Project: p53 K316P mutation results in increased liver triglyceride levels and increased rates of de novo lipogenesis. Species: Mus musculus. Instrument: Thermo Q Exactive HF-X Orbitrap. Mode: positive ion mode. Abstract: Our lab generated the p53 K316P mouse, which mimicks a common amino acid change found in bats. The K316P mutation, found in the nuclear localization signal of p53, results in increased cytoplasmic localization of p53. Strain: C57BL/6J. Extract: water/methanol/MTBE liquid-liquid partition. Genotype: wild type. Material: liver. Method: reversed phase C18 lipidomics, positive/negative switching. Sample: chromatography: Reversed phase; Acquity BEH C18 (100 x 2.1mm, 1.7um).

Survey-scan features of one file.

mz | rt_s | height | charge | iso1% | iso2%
936.8023 | 807 | 1.2e7 | 1 | 70 | -
1771.4743 | 807 | 8.4e6 | 1 | 102 | -
615.4994 | 807 | 7.3e6 | - | - | -
1776.4315 | 807 | 6.3e6 | 1 | 141 | -
523.4517 | 807 | 5.3e6 | - | - | -
1796.4809 | 807 | 4.5e6 | - | - | -
261.2213 | 807 | 3.5e6 | - | - | -
1745.4657 | 807 | 3.2e6 | 1 | 116 | -
1802.4446 | 807 | 2.5e6 | - | - | -
613.5196 | 807 | 2.5e6 | - | - | -
859.7172 | 808 | 2.0e7 | 1 | 56 | -
1826.4479 | 808 | 6.3e6 | 1 | 113 | -
886.7499 | 808 | 5.6e6 | - | - | -
311.2371 | 808 | 5.1e6 | - | - | -
1185.8452 | 808 | 3.8e6 | - | - | -
1000.8334 | 808 | 3.6e6 | - | - | -
1523.9877 | 808 | 3.2e6 | 1 | 84 | -
753.6041 | 808 | 2.3e6 | - | - | -
1014.8502 | 809 | 2.7e7 | 1 | 73 | -
1028.8646 | 809 | 2.0e7 | 1 | 65 | -
986.8169 | 809 | 1.2e7 | 1 | 64 | -
909.7320 | 809 | 7.6e6 | - | - | -
218.6939 | 809 | 5.9e6 | - | - | -
1821.4935 | 809 | 5.3e6 | 1 | 107 | 96
950.8169 | 809 | 5.3e6 | 1 | 86 | -
999.7421 | 809 | 5.1e6 | - | - | -
293.2265 | 809 | 3.5e6 | - | - | -
967.8427 | 809 | 3.1e6 | - | - | -
537.5359 | 809 | 2.2e6 | - | - | -
975.7398 | 811 | 1.6e7 | - | - | -
1447.9627 | 811 | 1.4e7 | 1 | 84 | -
1399.9662 | 811 | 1.1e7 | 1 | 93 | 43
1520.0420 | 811 | 5.2e6 | - | - | -
1495.9505 | 811 | 3.6e6 | - | - | -
778.6927 | 811 | 3.5e6 | - | - | -
830.7230 | 812 | 2.5e7 | 1 | 67 | -
863.6921 | 812 | 1.9e7 | 1 | 72 | -
695.5031 | 812 | 1.9e7 | - | - | -
977.7591 | 812 | 1.3e7 | - | - | -
974.7297 | 812 | 1.2e7 | - | - | -
673.5194 | 812 | 1.1e7 | - | - | -
924.7919 | 812 | 7.9e6 | - | - | -
989.7010 | 812 | 6.6e6 | - | - | -
1040.8626 | 812 | 4.1e6 | - | - | -
811.6050 | 812 | 3.7e6 | - | - | -
533.4573 | 812 | 3.5e6 | - | - | -
1489.9502 | 812 | 3.2e6 | - | - | -
1443.0069 | 813 | 2.5e7 | 1 | 79 | 44
585.4882 | 815 | 2.8e7 | 1 | 37 | -
1277.3558 | 815 | 2.4e7 | 1 | 97 | 78
1276.3546 | 815 | 1.7e7 | - | - | -
872.7508 | 815 | 1.1e7 | - | - | -
953.8354 | 815 | 9.8e6 | - | - | -
833.7018 | 815 | 8.4e6 | - | - | -
559.4726 | 815 | 6.1e6 | 1 | 43 | -
1416.9928 | 815 | 4.1e6 | - | - | -
1553.1189 | 815 | 3.7e6 | - | - | -
865.7290 | 816 | 1.2e7 | - | - | -
1499.9923 | 818 | 3.2e7 | 1 | 98 | 61
561.4875 | 818 | 2.3e7 | 1 | 41 | -
587.5037 | 818 | 1.5e7 | 1 | 43 | -
569.4565 | 818 | 1.4e7 | 1 | 53 | -
967.7130 | 818 | 1.3e7 | 1 | 73 | -
889.7259 | 818 | 1.2e7 | 1 | 65 | -
979.7749 | 818 | 1.0e7 | 1 | 68 | -
1016.8622 | 818 | 1.0e7 | 1 | 66 | -
1030.8776 | 818 | 8.6e6 | 1 | 74 | -
839.7112 | 818 | 5.8e6 | - | - | -
677.5468 | 818 | 4.6e6 | - | - | -
1022.8176 | 819 | 3.2e7 | 1 | 74 | 32
1004.8645 | 819 | 3.2e7 | 1 | 73 | 23
952.7457 | 819 | 3.0e7 | - | - | -
1504.0275 | 819 | 1.5e7 | 1 | 63 | -
962.8171 | 819 | 1.3e7 | 1 | 57 | -
269.2265 | 819 | 1.0e7 | - | - | -
885.7281 | 819 | 8.8e6 | - | - | -
976.8320 | 819 | 7.6e6 | - | - | -
1001.7553 | 819 | 7.6e6 | 1 | 56 | -
493.4253 | 819 | 7.3e6 | - | - | -
240.2322 | 819 | 6.4e6 | - | - | -
1798.4977 | 819 | 5.1e6 | - | - | -
287.2368 | 819 | 4.9e6 | - | - | -
1522.0612 | 819 | 4.8e6 | - | - | -
641.5144 | 819 | 4.7e6 | - | - | -
268.2636 | 819 | 4.2e6 | - | - | -
804.7065 | 819 | 4.2e6 | - | - | -
975.7433 | 820 | 3.0e7 | 1 | 64 | -
519.4416 | 820 | 2.3e7 | - | - | -
766.6913 | 820 | 2.0e7 | 1 | 57 | -
958.7864 | 820 | 8.7e6 | 1 | 65 | 50
467.4098 | 820 | 7.3e6 | - | - | -
991.7154 | 820 | 7.0e6 | - | - | -
949.7272 | 822 | 3.2e7 | 1 | 62 | -
955.7731 | 822 | 2.7e7 | 1 | 59 | -
675.5355 | 822 | 1.9e7 | 1 | 52 | -
545.4571 | 822 | 1.8e7 | - | - | -
671.5033 | 822 | 1.8e7 | - | - | -
925.7829 | 822 | 4.6e6 | - | - | -
941.8358 | 823 | 1.8e7 | - | - | -
337.2736 | 823 | 1.7e7 | - | - | -
